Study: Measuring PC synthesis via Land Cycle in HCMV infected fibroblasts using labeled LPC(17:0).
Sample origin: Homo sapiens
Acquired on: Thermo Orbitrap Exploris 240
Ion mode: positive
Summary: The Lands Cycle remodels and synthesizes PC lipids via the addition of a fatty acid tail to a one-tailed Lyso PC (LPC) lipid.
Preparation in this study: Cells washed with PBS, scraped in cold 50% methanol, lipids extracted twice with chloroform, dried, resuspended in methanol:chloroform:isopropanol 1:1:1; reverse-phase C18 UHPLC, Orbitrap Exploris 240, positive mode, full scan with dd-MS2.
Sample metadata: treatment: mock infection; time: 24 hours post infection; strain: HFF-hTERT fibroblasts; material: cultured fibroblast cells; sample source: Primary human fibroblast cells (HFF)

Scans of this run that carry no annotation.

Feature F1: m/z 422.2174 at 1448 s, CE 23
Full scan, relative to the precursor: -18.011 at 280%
strong (>30%): 54.7727 64.6783 65.4430 68.2518 79.5588 108.5875 115.7447 164.8819 217.3502 229.9691 345.3854

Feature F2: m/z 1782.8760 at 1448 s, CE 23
strong (>30%): 182.5758 194.8573 237.6605 427.1532 437.9456 683.1117 751.5684 753.6389 1233.5292 1732.0109

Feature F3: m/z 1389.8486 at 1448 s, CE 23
strong (>30%): 202.0889 218.7752 251.1251 266.7042 361.1476 379.6540 616.0955 967.8536 1302.8812

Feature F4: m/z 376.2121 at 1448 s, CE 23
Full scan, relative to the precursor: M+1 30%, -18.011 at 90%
strong (>30%): 59.9016 80.0613 107.1039 124.0772 139.8445 324.9776 326.9395 333.3406 359.9801

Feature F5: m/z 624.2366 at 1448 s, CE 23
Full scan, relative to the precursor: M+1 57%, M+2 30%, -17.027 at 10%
strong (>30%): 92.9093 95.0699 100.9428 189.9093 258.7321 321.7322 554.4845

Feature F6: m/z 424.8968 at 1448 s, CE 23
strong (>30%): 67.9727 95.9930 97.0719 212.7508 368.0038

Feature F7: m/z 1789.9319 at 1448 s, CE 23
strong (>30%): 152.6443 222.3145 398.3277 738.1196 821.0399 1014.3268 1464.3698

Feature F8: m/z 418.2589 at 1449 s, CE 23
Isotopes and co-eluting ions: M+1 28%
strong (>30%): 57.0659 117.8368 166.1116 182.8491 291.9188 350.8918 386.6738

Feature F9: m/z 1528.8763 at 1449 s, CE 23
strong (>30%): 150.1687 186.7314 226.9675 249.7679 256.8313 317.1993 353.1138 374.2275 432.3631 870.6715 1296.3331

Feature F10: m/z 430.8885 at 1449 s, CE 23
strong (>30%): 56.9729 63.9497 103.8748 160.8948 186.9913 214.7620 267.7157 292.3658 305.0419 361.0279

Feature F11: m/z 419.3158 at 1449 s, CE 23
strong (>30%): 54.0651 59.9702 97.9716 122.8810 137.8620 137.8710 193.7917 197.0243 245.0526 283.2342 308.2300 350.8920 406.2469

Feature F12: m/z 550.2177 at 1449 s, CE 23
strong (>30%): 192.1645 228.2640 453.0688 540.3602
